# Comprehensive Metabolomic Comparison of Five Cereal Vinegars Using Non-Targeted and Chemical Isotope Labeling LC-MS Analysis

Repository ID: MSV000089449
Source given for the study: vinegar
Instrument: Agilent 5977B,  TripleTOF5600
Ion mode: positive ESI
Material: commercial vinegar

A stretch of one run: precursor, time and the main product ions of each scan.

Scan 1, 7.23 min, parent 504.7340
488.1863,999 | 487.1824,674 | 263.0730,396 | 197.1240,248 | 243.1366,222 |
263.1411,198 | 86.0936,113 | 132.1068,109 | 244.1325,85 | 243.1194,42 |
84.0454,37 | 487.2032,30 | 253.0980,22 | 245.1284,21

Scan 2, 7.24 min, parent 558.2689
385.1626,999 | 212.0603,376 | 297.1438,104 | 272.0773,60 | 168.0682,58 |
230.0716,52 | 166.0525,37 | 152.0370,34 | 343.1523,34 | 316.0750,32 |
97.9925,30

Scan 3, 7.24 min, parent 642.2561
310.1336,999 | 400.1305,882 | 469.1467,728 | 241.0645,480 | 451.1364,425 |
336.0963,270 | 407.1514,257 | 379.1537,241 | 313.1207,235 | 338.0735,223 |
642.2595,210 | 310.0954,187 | 452.1508,182 | 242.0667,165 | 624.2468,162 |
382.1069,138 | 284.0826,135 | 408.1578,125

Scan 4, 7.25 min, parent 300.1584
300.1545,999 | 70.0679,772 | 128.0605,309 | 157.0595,266 | 199.0783,171 |
193.9859,169 | 97.9895,165 | 157.1322,152 | 228.1116,138 | 158.1147,115 |
137.0604,107 | 129.0585,103 | 282.1201,102 | 217.0845,89 | 174.0896,80 |
67.0537,75 | 151.0483,75 | 129.0659,69

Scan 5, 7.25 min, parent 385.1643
212.0583,999 | 385.1676,469 | 97.9919,241 | 166.0543,229 | 152.0366,216 |
168.0701,179 | 230.0656,151 | 147.1016,85 | 272.0782,60 | 184.0627,46 |
367.1607,41 | 86.0966,34 | 297.1573,33 | 343.1452,32 | 341.1619,31 |
55.0576,28 | 173.0948,28 | 270.1952,28

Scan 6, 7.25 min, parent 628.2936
437.1770,999 | 455.1911,577 | 436.1731,290 | 386.1744,237 | 385.1602,157 |
212.0661,153 | 212.0561,152 | 213.0616,109 | 436.1959,100 | 433.1204,99 |
454.1746,83 | 454.1924,83 | 386.1537,70 | 393.1956,67 | 392.1798,61 |
168.0684,57 | 152.0389,57 | 476.1797,56

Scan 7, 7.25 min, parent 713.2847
504.1550,999 | 453.1501,870 | 503.1471,774 | 471.1609,764 | 470.1493,561 |
452.1557,472 | 522.1683,460 | 452.1373,306 | 407.1592,290 | 297.0414,235 |
409.1449,233 | 408.1692,174 | 540.1735,167 | 539.1670,167 | 471.2099,156 |
470.1776,156 | 521.1600,148 | 243.1286,134

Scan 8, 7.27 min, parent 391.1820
149.0240,999 | 218.0743,380 | 371.1732,277 | 128.1071,113 | 391.1773,79 |
143.0392,69 | 246.1026,60 | 232.1426,58 | 373.1613,57 | 86.0987,55 |
132.0664,54 | 71.0883,50 | 121.0251,44 | 86.0603,41 | 72.0813,38 |
167.0312,36 | 231.1320,32 | 69.0737,25

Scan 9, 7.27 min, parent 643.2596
452.1458,999 | 408.1630,765 | 470.1549,632 | 281.0538,183 | 401.1389,130 |
338.0779,128 | 297.0495,96 | 311.1306,87 | 401.1139,81 | 241.0598,73 |
379.1360,70 | 297.1277,69 | 390.1406,66 | 307.1142,63 | 281.0719,59 |
406.1425,58 | 469.1524,58 | 451.1727,57

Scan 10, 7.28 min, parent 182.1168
112.0413,999 | 182.1132,313 | 136.0814,103 | 56.9700,100 | 94.0296,86 |
127.0445,75 | 120.0506,73 | 77.0416,58 | 70.0695,55 | 69.0408,55 |
146.0549,53 | 69.0332,37 | 164.0736,28 | 86.0980,20

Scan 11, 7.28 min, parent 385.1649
212.0597,999 | 385.1629,538 | 152.0383,246 | 166.0528,230 | 168.0650,207 |
97.9920,179 | 147.1007,146 | 297.1506,115 | 136.0074,58 | 73.0639,55 |
116.0696,45 | 75.0453,43 | 81.9596,42 | 138.0232,42 | 70.0664,40 |
339.2007,38 | 131.0673,38 | 272.0809,38

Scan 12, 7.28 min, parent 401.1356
113.9635,999 | 311.1395,882 | 401.1301,819 | 313.1249,724 | 243.0699,685 |
241.0551,682 | 86.0990,603 | 243.0844,591 | 309.1331,533 | 246.0421,523 |
182.0237,511 | 322.1134,490 | 309.1132,480 | 128.1034,463 | 197.1259,447 |
297.1498,418 | 184.0365,411 | 152.0364,392

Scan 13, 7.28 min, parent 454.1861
436.1763,999 | 212.0566,309 | 454.1897,181 | 281.0779,152 | 410.1823,103 |
392.1958,90 | 392.1815,84 | 226.1216,81 | 339.1999,78 | 263.0731,78 |
152.0406,73 | 166.0518,66 | 281.1573,62 | 237.0883,52 | 168.0662,51 |
322.1080,51 | 281.1391,47 | 136.0139,46

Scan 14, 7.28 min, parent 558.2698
385.1655,999 | 212.0585,522 | 297.1497,108 | 168.0679,100 | 166.0533,78 |
272.0794,62 | 152.0332,60 | 97.9933,26 | 409.8866,24

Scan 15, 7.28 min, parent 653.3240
538.2541,999 | 410.2014,262 | 297.1206,182 | 427.2272,165 | 299.1740,162 |
186.0862,138 | 227.1025,133 | 521.2411,119 | 225.1220,112 | 653.3258,109 |
314.1421,107 | 226.1222,87 | 257.1319,68 | 392.1896,64 | 382.1982,52 |
129.0666,52 | 429.2026,44 | 240.1012,44

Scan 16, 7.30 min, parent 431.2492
86.0980,999 | 261.1447,979 | 143.1176,604 | 284.2011,350 | 148.0626,270 |
431.2458,253 | 171.1108,223 | 239.1844,136 | 256.2093,78 | 69.0714,71 |
211.1835,61 | 84.0467,55 | 215.1478,43 | 213.1546,43 | 213.0146,43 |
243.1311,42 | 185.1568,33 | 212.0719,32

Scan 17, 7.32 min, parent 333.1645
158.1172,999 | 86.0985,771 | 174.0933,667 | 220.1456,643 | 219.1353,535 |
202.1245,513 | 84.0520,497 | 87.0988,472 | 148.0626,440 | 229.1155,437 |
98.9851,431 | 220.1267,429 | 216.1460,425 | 143.1329,346 | 132.0959,332 |
216.1342,319 | 103.0551,293 | 179.1223,290

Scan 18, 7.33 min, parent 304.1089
212.0603,999 | 286.1013,615 | 97.9913,562 | 152.0408,447 | 152.0323,432 |
304.1095,408 | 168.0656,404 | 166.0519,268 | 116.0046,224 | 212.0456,208 |
180.0611,174 | 259.1405,167 | 162.1046,165 | 199.1757,147 | 184.0657,141 |
169.0999,135 | 149.0623,127 | 111.1119,110

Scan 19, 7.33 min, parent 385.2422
147.1011,999 | 212.0566,674 | 73.0668,592 | 221.1438,541 | 152.0339,449 |
55.0596,366 | 75.0467,329 | 57.0380,300 | 339.1515,244 | 86.0947,153 |
149.0777,121 | 81.9605,120 | 130.0462,113 | 72.0819,112 | 237.1047,102 |
97.9893,98 | 189.0484,91 | 70.0683,83

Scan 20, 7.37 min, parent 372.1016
354.2177,999 | 268.0005,840 | 251.9707,523 | 152.1075,513 | 267.0055,286 |
356.0737,258 | 73.0477,207 | 140.0739,201 | 175.1225,195 | 112.0755,194 |
250.9643,160 | 281.0438,147 | 249.9958,131 | 70.0661,130 | 266.9916,128 |
266.0227,120 | 336.2038,118 | 372.1066,89

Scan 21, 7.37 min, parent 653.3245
538.2551,999 | 297.1169,217 | 186.0843,193 | 299.1674,157 | 410.2102,147 |
226.1226,107 | 427.2292,103 | 197.1295,97 | 382.2036,73 | 410.1917,65 |
227.1042,62 | 240.1065,61 | 378.1209,55 | 314.1369,54 | 521.2401,53 |
280.0943,48 | 169.0644,46 | 636.2768,45

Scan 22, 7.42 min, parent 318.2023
72.0824,999 | 219.1349,830 | 132.1019,370 | 86.0975,363 | 159.1109,343 |
173.1298,326 | 187.1061,273 | 60.0458,185 | 55.0575,148 | 201.1234,135 |
272.1694,73 | 218.0783,42 | 198.0696,35 | 141.1026,34 | 111.0912,34 |
169.0979,32 | 318.2044,32 | 212.0670,26

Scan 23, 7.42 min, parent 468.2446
229.1546,999 | 70.0671,514 | 213.1206,176 | 450.1833,153 | 376.1288,140 |
129.0603,109 | 306.1318,84 | 450.2081,51 | 240.1339,37 | 121.9944,27 |
112.0414,26

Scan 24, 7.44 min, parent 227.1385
181.0774,999 | 154.0649,679 | 227.1388,331 | 137.0707,315 | 127.0529,262 |
81.0478,182 | 209.0734,149 | 153.0617,148 | 179.0581,120 | 128.0481,109 |
198.1072,103 | 180.0621,89 | 72.9390,57 | 180.0790,54 | 180.0934,54 |
163.1192,51 | 152.0474,49 | 107.0572,48

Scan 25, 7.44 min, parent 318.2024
219.1311,999 | 72.0824,985 | 132.1008,458 | 86.0949,402 | 173.1287,372 |
159.1127,368 | 187.1060,313 | 55.0577,220 | 201.1252,190 | 60.0460,157 |
272.0924,148 | 272.1680,138 | 244.0960,122 | 300.1928,104 | 128.1068,68 |
183.1096,61 | 57.0577,56 | 56.0534,54

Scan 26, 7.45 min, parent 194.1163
135.0447,999 | 77.0403,453 | 107.0471,400 | 65.0415,173 | 91.0606,164 |
123.0818,143 | 56.9684,130 | 53.0402,125 | 67.0549,106 | 51.0278,92 |
134.8882,50 | 68.0629,35

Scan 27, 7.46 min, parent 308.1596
280.1642,999 | 134.0958,719 | 262.1524,323 | 236.1388,307 | 169.0970,283 |
56.0528,163 | 213.1233,159 | 290.1119,124 | 248.1282,114 | 176.0658,96 |
308.1588,96 | 161.1055,92 | 149.0775,89 | 125.1007,81 | 119.0732,79 |
153.0591,67 | 150.0500,67 | 70.0631,61

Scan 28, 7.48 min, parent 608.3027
465.2041,999 | 337.1503,850 | 354.1760,536 | 257.1248,534 | 209.0903,457 |
465.2277,388 | 383.1865,386 | 144.1045,320 | 240.0939,279 | 255.1333,271 |
608.3028,269 | 239.1111,254 | 181.0961,243 | 382.2062,214 | 146.0919,198 |
400.2205,197 | 254.1548,174 | 320.1322,157

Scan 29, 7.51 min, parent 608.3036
337.1466,999 | 608.2981,953 | 465.2097,930 | 209.0924,601 | 354.1715,456 |
257.1205,387 | 181.0971,340 | 383.1879,337 | 366.1674,284 | 146.0954,245 |
437.2146,244 | 144.1002,238 | 365.1724,224 | 400.2101,211 | 191.0817,210 |
255.1449,175 | 254.1422,150 | 240.0894,145

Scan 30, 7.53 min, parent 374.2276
176.0893,999 | 158.0815,688 | 356.1495,646 | 243.1433,640 | 86.0986,618 |
215.1423,577 | 72.0848,450 | 73.0488,410 | 197.1393,360 | 84.0461,314 |
137.0990,300 | 358.0769,259 | 338.1411,252 | 137.0601,240 | 268.9991,225 |
267.9931,224 | 102.0572,190 | 170.0720,179

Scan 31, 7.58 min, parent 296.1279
81.0350,999 | 296.1318,241 | 53.0430,127

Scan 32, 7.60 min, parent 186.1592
112.0211,999 | 126.1267,717 | 71.0516,468 | 57.0729,461 | 84.9617,460 |
72.9390,356 | 140.1399,263 | 127.1203,250 | 186.1598,227 | 127.1067,188 |
70.9934,187 | 85.0680,154 | 97.9627,55 | 71.0006,47 | 70.0684,46

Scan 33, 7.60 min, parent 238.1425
120.0823,999 | 103.0562,303 | 238.1434,207 | 166.0972,166 | 77.0436,164 |
131.0520,147 | 138.0907,139 | 164.0865,82 | 70.0666,81 | 149.0591,59 |
192.1078,45 | 96.0826,42 | 93.0742,41 | 72.9407,27 | 129.9812,24 |
98.0612,21 | 91.0512,20

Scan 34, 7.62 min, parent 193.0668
123.0944,999 | 91.0559,859 | 72.9402,737 | 65.0441,575 | 119.0584,491 |
105.0722,461 | 55.9377,449 | 133.1098,433 | 56.9480,396 | 193.0639,313 |
175.9785,298 | 56.9682,283 | 81.0355,270 | 78.0401,265 | 70.0736,251 |
55.0565,223 | 79.0573,200 | 66.0519,183

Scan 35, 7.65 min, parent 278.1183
278.1147,999 | 136.0707,532 | 70.0647,382 | 115.9549,368 | 107.0447,354 |
236.0627,351 | 190.0859,315 | 142.0574,272 | 133.0934,263 | 55.9370,256 |
214.0806,250 | 149.0247,209 | 81.0319,180 | 89.0372,162 | 171.1080,149 |
126.9451,129 | 91.0564,109 | 86.1012,106

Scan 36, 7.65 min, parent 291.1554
132.0622,999 | 86.0970,945 | 132.1053,646 | 174.0996,540 | 60.0475,495 |
98.9743,356 | 245.1690,320 | 147.0497,248 | 185.0712,209 | 178.0847,205 |
155.1243,191 | 56.9719,116 | 55.0220,76 | 175.0879,68 | 158.0984,64

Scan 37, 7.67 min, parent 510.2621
256.1357,999 | 255.1325,958 | 144.1004,418 | 210.0924,403 | 181.0979,367 |
209.0920,343 | 70.0660,177 | 145.1049,156 | 245.1872,104 | 182.1041,102 |
84.0460,86 | 268.1590,70 | 213.1230,69 | 237.1153,65 | 182.0907,51 |
277.1061,47 | 238.1241,33 | 492.1791,31

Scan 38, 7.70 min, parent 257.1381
211.0823,999 | 70.0677,748 | 183.0990,561 | 84.0465,537 | 144.1055,394 |
85.0489,366 | 182.1033,350 | 146.1040,313 | 86.0532,256 | 56.0519,233 |
155.0375,215 | 145.1049,208 | 71.0685,189 | 99.0581,138 | 166.0801,89 |
71.0753,87 | 84.9568,64 | 55.0556,51

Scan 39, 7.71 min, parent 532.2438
278.1205,999 | 277.1173,847 | 181.0910,23 | 277.0858,21

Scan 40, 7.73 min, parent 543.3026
289.1711,999 | 176.0902,660 | 158.0813,242 | 86.0967,230 | 543.3087,159 |
245.1824,108 | 300.1657,95 | 265.1613,90 | 410.0699,83 | 289.1218,82 |
289.1402,70 | 245.1194,65 | 243.1811,64 | 374.0582,53 | 144.0994,49 |
289.0790,47 | 243.1668,43 | 84.0441,38

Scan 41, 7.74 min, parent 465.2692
255.1325,999 | 144.1012,573 | 181.0951,340 | 209.0918,335 | 70.0680,183 |
447.2085,167 | 211.1425,141 | 84.0460,106 | 447.1398,79 | 419.2002,51 |
237.1225,38 | 86.0975,27 | 465.2694,27 | 211.1236,24 | 368.1794,24

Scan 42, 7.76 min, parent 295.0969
84.9629,999 | 249.0892,633 | 277.0854,572 | 267.1554,468 | 174.9985,454 |
277.1223,381 | 259.0724,369 | 156.8881,287 | 151.0309,281 | 249.1440,271 |
132.0812,263 | 231.1376,261 | 120.0789,251 | 205.0613,246 | 136.0741,200 |
135.0849,200 | 161.0983,145 | 149.0223,140

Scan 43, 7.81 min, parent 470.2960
470.2926,999 | 282.1802,866 | 183.1491,763 | 211.1460,512 | 381.2568,379 |
70.0667,333 | 227.1078,260 | 353.2505,205 | 171.1134,149 | 452.1694,145 |
267.0816,134 | 381.2445,133 | 268.0142,119 | 355.2322,103 | 130.0520,93 |
260.1003,88 | 143.1227,87 | 86.1015,83

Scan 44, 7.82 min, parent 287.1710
287.1714,999 | 70.0670,603 | 228.1229,327 | 112.0869,148 | 175.1201,147 |
57.0722,137 | 184.1311,130 | 158.0915,128 | 85.0663,125 | 116.0726,113 |
227.1444,94 | 270.1504,75 | 72.0822,67 | 182.1197,61 | 115.0878,57 |
243.1820,56 | 144.1004,50 | 200.1288,48

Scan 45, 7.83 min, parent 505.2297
295.0981,999 | 249.0880,358 | 505.2314,215 | 313.1063,105 | 84.9602,65 |
267.0987,48 | 193.1297,25 | 459.2116,20

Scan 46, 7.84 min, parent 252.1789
252.1760,999 | 152.1252,421 | 151.1212,264 | 150.1100,129 | 138.0529,124 |
211.1372,95 | 211.1495,82 | 135.0977,69 | 121.0696,65 | 120.0389,65 |
98.0596,59 | 96.0446,49 | 70.0667,41 | 109.0790,41 | 110.0816,38 |
164.1271,34 | 208.1167,29 | 165.1294,25

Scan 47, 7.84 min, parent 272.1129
199.0937,999 | 198.0951,306 | 157.0846,241 | 130.0724,220 | 169.0847,200 |
250.0953,162 | 129.0688,160 | 155.0636,160 | 212.1502,131 | 172.0769,118 |
144.0842,108 | 108.0434,107 | 145.0865,93 | 128.0624,87 | 156.0690,80 |
175.0853,68 | 173.0749,68 | 272.1104,64

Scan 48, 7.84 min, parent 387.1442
177.0064,999 | 131.0002,967 | 295.0896,252 | 84.0484,229 | 305.1200,205 |
325.1349,185 | 241.0735,171 | 162.0532,150 | 72.0826,125 | 112.9925,117 |
162.0949,112 | 343.1736,109 | 130.0488,100 | 273.1142,97 | 82.9803,87 |
369.1601,85 | 341.1134,81 | 121.0836,81

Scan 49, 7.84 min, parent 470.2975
282.1814,999 | 183.1468,789 | 211.1455,697 | 226.1181,296 | 311.0648,283 |
355.2267,279 | 70.0666,258 | 86.0969,206 | 339.1931,205 | 227.1009,195 |
353.2526,174 | 381.2403,169 | 381.2554,145 | 240.1340,134 | 143.1143,118 |
101.0744,118 | 268.0125,111 | 452.1752,105

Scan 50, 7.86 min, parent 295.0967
249.0857,999 | 84.9611,675 | 295.0988,564 | 267.1011,309 | 71.9527,169 |
86.1004,139 | 124.0087,133 | 120.0768,131 | 249.1089,126 | 193.0297,111 |
190.9978,110 | 152.0785,98 | 164.0665,76 | 163.0792,76 | 249.1919,63 |
211.1392,58 | 199.0404,56 | 168.9973,52

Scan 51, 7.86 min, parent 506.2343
296.0992,999 | 295.0976,769 | 250.0942,435 | 249.0899,389 | 313.1005,181 |
84.9604,120 | 267.0971,84 | 252.0987,63 | 314.1139,61 | 336.1408,42 |
285.1264,38 | 277.0840,38 | 401.1174,34 | 286.0984,29 | 212.1483,25 |
460.2152,24 | 192.0907,24 | 268.1059,23

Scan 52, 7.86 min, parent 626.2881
416.1490,999 | 206.0104,508 | 133.9926,125 | 326.1406,49 | 511.2349,42 |
536.2769,28 | 344.1483,27 | 434.1599,26 | 162.0238,25 | 626.2939,25

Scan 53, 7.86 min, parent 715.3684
295.0977,999 | 505.2317,773 | 249.0886,139 | 313.1062,87 | 267.0985,38 |
459.2120,32

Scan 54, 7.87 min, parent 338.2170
211.1404,999 | 251.0868,860 | 130.0637,660 | 238.1184,558 | 320.0973,518 |
249.0960,457 | 225.1169,434 | 320.1246,389 | 179.0853,387 | 176.0594,384 |
70.0691,363 | 187.0843,347 | 86.9559,338 | 183.1487,294 | 178.0773,290 |
86.0938,269 | 238.1250,223 | 230.1161,220

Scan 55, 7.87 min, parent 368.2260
209.1138,999 | 268.1134,905 | 120.0854,757 | 176.1025,734 | 269.1323,680 |
350.1683,517 | 147.0355,335 | 265.0798,225 | 264.1340,225 | 225.1794,207 |
211.1381,201 | 72.0803,176

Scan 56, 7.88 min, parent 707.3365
497.2041,999 | 287.0645,484 | 249.0900,400 | 459.2251,270 | 305.0742,140 |
496.1914,104 | 515.1882,98 | 497.1568,69 | 495.1864,69 | 461.2311,67 |
689.2839,67 | 460.2372,61 | 515.2217,60 | 497.0883,53 | 286.0725,45 |
267.1000,44 | 477.2369,34 | 421.0703,33

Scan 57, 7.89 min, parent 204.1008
175.1003,999 | 146.0951,984 | 204.1026,776 | 131.0740,533 | 174.0922,354 |
130.0666,322 | 176.1062,244 | 145.0890,120 | 91.0535,98 | 160.0708,90 |
188.1212,78 | 132.0840,73 | 105.0661,73 | 144.0820,68 | 67.0600,58 |
65.0406,57 | 132.0744,57 | 160.0801,49

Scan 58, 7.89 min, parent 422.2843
211.1440,999 | 212.1468,978 | 183.1488,135 | 184.1511,91 | 70.0676,71 |
138.1295,63 | 155.1543,48 | 139.1321,45 | 154.0726,40 | 86.0974,40 |
156.1586,28 | 155.0773,24

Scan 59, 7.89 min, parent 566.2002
356.0637,999 | 253.9976,751 | 520.1901,638 | 474.1939,234 | 310.0602,225 |
283.0714,162 | 210.0085,138 | 311.0708,136 | 326.0929,126 | 252.9903,117 |
418.1295,94 | 209.0017,91 | 264.0593,85 | 282.0633,79 | 446.1998,74 |
296.0849,73 | 226.0050,67 | 538.1968,66

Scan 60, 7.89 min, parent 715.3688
295.0955,999 | 505.2334,867 | 249.0851,121 | 313.1064,75 | 459.2281,34 |
267.1076,24
